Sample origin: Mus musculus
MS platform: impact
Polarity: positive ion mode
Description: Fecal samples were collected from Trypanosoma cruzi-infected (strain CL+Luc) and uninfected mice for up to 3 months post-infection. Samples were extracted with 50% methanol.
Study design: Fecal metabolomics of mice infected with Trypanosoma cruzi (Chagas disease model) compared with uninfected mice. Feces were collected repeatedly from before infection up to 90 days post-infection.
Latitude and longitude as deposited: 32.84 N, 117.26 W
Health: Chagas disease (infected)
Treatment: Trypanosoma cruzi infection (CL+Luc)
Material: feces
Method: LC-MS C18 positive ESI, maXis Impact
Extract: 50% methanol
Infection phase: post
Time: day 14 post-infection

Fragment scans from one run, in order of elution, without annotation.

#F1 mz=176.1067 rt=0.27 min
pic 70.0715 / 1000
pic 71.0735 / 84
pic 84.0860 / 55
pic 84.9645 / 47
pic 98.0637 / 78
pic 98.9779 / 57
pic 113.0765 / 388
pic 114.0575 / 53
pic 116.0735 / 119
pic 118.9247 / 336
pic 119.0197 / 48
pic 130.1009 / 105
pic 131.0063 / 79
pic 136.9352 / 404
pic 138.9698 / 117
pic 143.0220 / 56
pic 149.0153 / 84
pic 154.9463 / 376
pic 154.9894 / 95
pic 156.9789 / 90
pic 158.9734 / 67
pic 159.0826 / 78
pic 163.9944 / 81
pic 167.0243 / 50
pic 170.9702 / 51
pic 172.9562 / 466
pic 172.9993 / 77
pic 173.0312 / 56

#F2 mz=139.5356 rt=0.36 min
pic 93.0496 / 1000
pic 94.0529 / 51
pic 95.0658 / 213
pic 121.0433 / 634
pic 122.0468 / 47

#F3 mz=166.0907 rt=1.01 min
pic 84.9645 / 1000
pic 102.9757 / 221
pic 103.0600 / 142
pic 106.9680 / 54
pic 120.0855 / 247
pic 124.9802 / 101
pic 133.9849 / 250
pic 134.9810 / 74
pic 142.9888 / 364

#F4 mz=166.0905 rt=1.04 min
pic 84.9647 / 1000
pic 102.9747 / 60
pic 103.0582 / 107
pic 120.0855 / 197
pic 120.9841 / 103
pic 133.9847 / 135
pic 142.9894 / 297
pic 143.9908 / 88
pic 152.9569 / 45

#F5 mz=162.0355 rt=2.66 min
pic 89.0437 / 338
pic 90.0380 / 47
pic 90.0492 / 52
pic 91.0614 / 58
pic 92.0546 / 72
pic 107.0520 / 84
pic 115.0466 / 70
pic 115.9748 / 61
pic 116.0330 / 78
pic 116.0540 / 1000
pic 117.0379 / 121
pic 117.0606 / 291
pic 119.0233 / 125
pic 124.9777 / 67
pic 128.0294 / 125
pic 128.0538 / 50
pic 133.0569 / 60
pic 133.9838 / 92
pic 134.0641 / 270
pic 135.0652 / 41
pic 142.9890 / 111
pic 143.0404 / 45
pic 144.0493 / 631
pic 145.0556 / 240
pic 146.0648 / 143
pic 148.0118 / 125
pic 148.0428 / 78
pic 160.0463 / 50

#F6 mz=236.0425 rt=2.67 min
pic 116.0538 / 209
pic 134.0641 / 248
pic 144.0481 / 411
pic 162.0576 / 1000
pic 168.9769 / 131
pic 169.9353 / 205
pic 174.9885 / 230
pic 183.9174 / 200
pic 185.9326 / 152
pic 186.9377 / 125
pic 198.9336 / 661
pic 201.9270 / 192
pic 202.0217 / 141
pic 203.9413 / 323
pic 208.0116 / 139
pic 210.0480 / 342
pic 213.9247 / 142
pic 216.9431 / 350
pic 220.0306 / 125
pic 228.0632 / 175

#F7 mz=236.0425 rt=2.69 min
pic 84.9645 / 209
pic 107.0524 / 185
pic 131.0057 / 235
pic 140.0067 / 156
pic 144.0480 / 365
pic 162.0589 / 901
pic 168.9772 / 197
pic 169.9366 / 266
pic 170.9662 / 160
pic 174.9900 / 515
pic 183.9148 / 164
pic 186.9368 / 268
pic 192.0352 / 189
pic 198.9337 / 659
pic 201.9320 / 262
pic 203.9438 / 217
pic 204.9503 / 237
pic 208.0088 / 209
pic 212.9672 / 229
pic 216.9437 / 1000
pic 220.0325 / 209

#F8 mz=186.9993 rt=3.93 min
pic 116.9760 / 260
pic 138.9711 / 309
pic 156.9755 / 245
pic 163.9969 / 443
pic 164.0208 / 437
pic 173.0061 / 411
pic 174.9891 / 1000
pic 177.0162 / 828

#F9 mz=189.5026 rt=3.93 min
pic 59.0032 / 275
pic 145.9871 / 157
pic 154.9902 / 133
pic 163.9971 / 807
pic 164.0205 / 485
pic 173.0019 / 877
pic 174.0037 / 218
pic 176.0135 / 155
pic 177.0138 / 1000
pic 186.9987 / 232

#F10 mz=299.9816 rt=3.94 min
pic 86.9943 / 31
pic 177.0159 / 459
pic 178.0195 / 56
pic 189.9679 / 245
pic 193.9770 / 324
pic 194.9805 / 34
pic 196.0092 / 32
pic 203.0315 / 102
pic 207.9776 / 465
pic 208.9787 / 52
pic 209.9727 / 34
pic 225.9881 / 760
pic 226.9911 / 51
pic 227.9850 / 63
pic 235.0021 / 1000
pic 236.0072 / 165
pic 236.9983 / 125
pic 243.9983 / 874
pic 245.0043 / 63
pic 245.9920 / 52
pic 248.9420 / 50
pic 262.0089 / 46
pic 265.9646 / 31
pic 281.0071 / 218
pic 282.0114 / 46
pic 283.0062 / 36
pic 283.9760 / 41
pic 292.9763 / 61

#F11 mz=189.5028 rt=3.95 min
pic 163.9975 / 977
pic 164.0194 / 712
pic 170.9673 / 168
pic 173.0012 / 941
pic 176.0064 / 290
pic 177.0176 / 1000

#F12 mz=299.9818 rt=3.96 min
pic 125.0096 / 54
pic 177.0158 / 430
pic 189.9675 / 222
pic 193.9764 / 263
pic 194.9819 / 73
pic 195.9744 / 45
pic 196.0103 / 59
pic 203.0325 / 90
pic 207.9774 / 353
pic 208.9770 / 67
pic 212.9216 / 68
pic 225.9881 / 708
pic 226.9901 / 89
pic 227.9875 / 64
pic 230.9341 / 123
pic 235.0023 / 931
pic 236.0058 / 219
pic 236.9953 / 55
pic 243.9974 / 1000
pic 244.9982 / 59
pic 248.9442 / 146
pic 262.0106 / 53
pic 281.0059 / 201
pic 282.0136 / 55

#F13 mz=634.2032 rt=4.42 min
pic 534.2235 / 148
pic 535.2250 / 53
pic 536.1531 / 37
pic 536.2369 / 1000
pic 537.2372 / 293
pic 538.2391 / 111
pic 554.2431 / 79

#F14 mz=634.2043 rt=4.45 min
pic 518.2314 / 35
pic 522.2510 / 57
pic 534.2208 / 94
pic 536.1400 / 38
pic 536.2357 / 1000
pic 537.2382 / 415
pic 538.2399 / 95
pic 540.2232 / 32
pic 552.2323 / 51
pic 554.2458 / 138
pic 555.2670 / 32

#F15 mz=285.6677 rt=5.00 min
pic 81.0761 / 185
pic 105.0746 / 151
pic 107.0907 / 106
pic 119.0901 / 122
pic 121.1064 / 95
pic 133.1056 / 99
pic 145.1052 / 98
pic 159.1208 / 195
pic 161.1366 / 145
pic 164.0845 / 83
pic 182.1039 / 78
pic 185.1382 / 85
pic 187.1077 / 189
pic 191.1074 / 77
pic 193.0431 / 116
pic 196.1136 / 110
pic 197.1114 / 168
pic 200.1182 / 144
pic 203.1045 / 93
pic 206.1179 / 499
pic 215.1227 / 697
pic 217.0812 / 80
pic 224.1291 / 1000
pic 233.1326 / 297
pic 251.1426 / 86
pic 269.1096 / 163
pic 269.1941 / 89
pic 271.1248 / 117

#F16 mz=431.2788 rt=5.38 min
pic 378.8528 / 48
pic 431.2779 / 1000

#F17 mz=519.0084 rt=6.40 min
pic 104.1120 / 228
pic 125.0048 / 42
pic 184.0773 / 1000
pic 185.0830 / 49
pic 337.2759 / 61
pic 431.2490 / 44
pic 449.2639 / 48
pic 467.2708 / 62

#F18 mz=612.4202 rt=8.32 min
pic 87.0476 / 58
pic 175.1357 / 63
pic 612.4176 / 1000

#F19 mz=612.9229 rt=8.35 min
pic 117.0951 / 64
pic 612.9169 / 1000

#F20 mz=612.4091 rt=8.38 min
pic 117.0933 / 66
pic 175.1379 / 51
pic 313.2068 / 51
pic 612.4141 / 1000

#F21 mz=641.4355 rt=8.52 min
pic 117.0955 / 104
pic 641.4378 / 1000

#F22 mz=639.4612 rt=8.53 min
pic 117.0936 / 1000

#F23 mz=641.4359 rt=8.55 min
pic 117.0944 / 35
pic 389.2589 / 33
pic 460.8230 / 50
pic 641.4354 / 1000

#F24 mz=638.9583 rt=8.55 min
pic 117.0953 / 554
pic 175.1377 / 497
pic 390.8491 / 582
pic 447.2889 / 514
pic 635.4224 / 452
pic 635.7495 / 1000

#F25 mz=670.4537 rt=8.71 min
pic 87.0505 / 56
pic 117.0952 / 51
pic 175.1367 / 45
pic 670.4556 / 1000

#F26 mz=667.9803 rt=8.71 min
pic 117.0935 / 1000
pic 175.1371 / 355
pic 389.2622 / 381

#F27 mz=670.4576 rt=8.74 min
pic 115.0835 / 31
pic 117.0954 / 96
pic 175.1362 / 30
pic 389.2502 / 28
pic 670.4576 / 1000

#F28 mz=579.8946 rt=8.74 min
pic 87.0493 / 1000
pic 560.3720 / 297

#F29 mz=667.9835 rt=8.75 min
pic 117.0945 / 1000
pic 186.1289 / 485
pic 233.1790 / 521
pic 331.2097 / 485

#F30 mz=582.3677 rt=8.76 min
pic 87.0488 / 225
pic 240.9287 / 49
pic 559.8668 / 52
pic 582.3691 / 1000

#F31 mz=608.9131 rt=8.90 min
pic 87.0492 / 1000
pic 203.1302 / 176
pic 354.0859 / 143
pic 588.3879 / 261
pic 588.8889 / 185
pic 606.3915 / 181

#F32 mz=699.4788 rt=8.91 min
pic 117.0963 / 68
pic 175.1382 / 86
pic 233.1770 / 65
pic 699.4790 / 1000

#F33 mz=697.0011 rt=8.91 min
pic 117.0955 / 1000
pic 175.1381 / 650
pic 233.1790 / 368
pic 313.1976 / 305

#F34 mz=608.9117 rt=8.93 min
pic 87.0481 / 1000
pic 117.0967 / 212
pic 145.0931 / 137
pic 542.7197 / 146
pic 588.3906 / 516
pic 588.8860 / 288
pic 605.7250 / 233

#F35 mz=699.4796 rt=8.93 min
pic 115.0792 / 29
pic 117.0935 / 94
pic 175.1376 / 42
pic 186.1286 / 28
pic 291.2228 / 45
pic 313.1952 / 30
pic 354.0814 / 28
pic 447.2973 / 26
pic 699.4783 / 1000

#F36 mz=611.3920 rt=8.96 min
pic 87.0492 / 210
pic 184.8961 / 42
pic 203.1313 / 43
pic 341.2024 / 42
pic 588.3801 / 99
pic 588.8820 / 77
pic 589.3821 / 53
pic 611.3884 / 1000

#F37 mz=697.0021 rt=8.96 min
pic 117.0952 / 1000
pic 175.1375 / 588
pic 233.1791 / 324

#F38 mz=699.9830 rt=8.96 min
pic 117.0967 / 71
pic 175.1343 / 34
pic 233.1762 / 47
pic 313.1987 / 33
pic 505.3354 / 41
pic 622.4304 / 34
pic 698.4614 / 142
pic 699.9816 / 1000

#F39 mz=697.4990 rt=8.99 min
pic 117.0914 / 604
pic 175.1367 / 590
pic 693.8112 / 640
pic 694.1218 / 1000

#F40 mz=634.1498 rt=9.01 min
pic 225.0623 / 78
pic 287.0099 / 57
pic 301.0582 / 110
pic 355.0700 / 77
pic 356.0735 / 57
pic 357.0679 / 201
pic 358.0703 / 169
pic 373.0946 / 57
pic 374.1033 / 62
pic 630.4221 / 61
pic 630.7493 / 73
pic 631.4020 / 101
pic 634.1521 / 1000

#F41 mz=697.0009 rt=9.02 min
pic 115.0803 / 588
pic 117.0973 / 692
pic 143.8743 / 394
pic 186.1272 / 366
pic 389.2554 / 583
pic 505.3367 / 412
pic 584.7234 / 375
pic 693.4587 / 982
pic 693.7910 / 1000
pic 694.1222 / 443
pic 694.4506 / 498
pic 695.2134 / 375
pic 695.4805 / 371

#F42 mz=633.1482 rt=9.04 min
pic 73.0524 / 58
pic 87.0488 / 277
pic 223.0660 / 179
pic 224.0663 / 58
pic 225.0610 / 132
pic 281.0486 / 79
pic 285.0151 / 72
pic 286.0154 / 97
pic 287.0074 / 107
pic 299.0615 / 84
pic 300.0628 / 144
pic 301.0608 / 177
pic 355.0723 / 187
pic 356.0746 / 203
pic 357.0691 / 253
pic 358.0756 / 84
pic 361.0284 / 98
pic 373.1041 / 53
pic 630.0817 / 127
pic 630.4149 / 110
pic 630.7525 / 110
pic 631.4008 / 70
pic 633.1472 / 1000

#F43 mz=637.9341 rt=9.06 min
pic 87.0496 / 1000
pic 117.0967 / 185
pic 133.0903 / 102
pic 145.0925 / 140
pic 175.1366 / 108
pic 203.1308 / 229
pic 336.0673 / 134
pic 617.4076 / 238
pic 617.8969 / 123
pic 634.1460 / 150
pic 635.0753 / 111
pic 635.1484 / 894
pic 636.1483 / 571

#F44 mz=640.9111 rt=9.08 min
pic 87.0491 / 278
pic 460.8094 / 37
pic 617.4059 / 87
pic 617.9095 / 66
pic 618.4217 / 38
pic 640.9117 / 1000

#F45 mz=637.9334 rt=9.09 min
pic 87.0496 / 1000
pic 117.0949 / 112
pic 203.1306 / 97
pic 261.1744 / 100
pic 341.1880 / 99
pic 617.4146 / 285
pic 617.9100 / 283
pic 618.3909 / 97
pic 634.1515 / 173
pic 635.0965 / 100
pic 635.1464 / 502
pic 636.1489 / 319

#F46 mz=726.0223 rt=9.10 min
pic 115.0797 / 438
pic 117.0951 / 1000
pic 175.1350 / 702
pic 233.1794 / 485

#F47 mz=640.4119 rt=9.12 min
pic 87.0501 / 181
pic 115.0804 / 45
pic 145.0899 / 32
pic 617.4039 / 58
pic 617.9061 / 53
pic 637.1785 / 32
pic 640.4118 / 1000

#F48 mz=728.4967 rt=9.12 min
pic 99.0841 / 23
pic 117.0949 / 72
pic 175.1366 / 60
pic 186.1284 / 24
pic 215.1502 / 44
pic 233.1779 / 32
pic 313.2009 / 47
pic 389.2512 / 32
pic 506.3403 / 24
pic 563.3779 / 23
pic 621.4137 / 26
pic 679.4567 / 26
pic 728.5006 / 1000

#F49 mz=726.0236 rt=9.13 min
pic 117.0953 / 870
pic 157.1062 / 197
pic 157.1270 / 202
pic 175.1363 / 1000
pic 186.1314 / 307
pic 233.1786 / 312
pic 291.2133 / 238
pic 313.1990 / 333
pic 447.2947 / 322

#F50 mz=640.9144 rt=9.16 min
pic 87.0516 / 192
pic 617.4090 / 156
pic 637.6870 / 69
pic 639.4129 / 92
pic 640.9109 / 1000

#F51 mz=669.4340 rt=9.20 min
pic 87.0492 / 386
pic 203.1327 / 66
pic 533.3340 / 30
pic 646.4304 / 87
pic 646.9379 / 70
pic 647.4438 / 63
pic 667.4010 / 32
pic 669.4337 / 1000
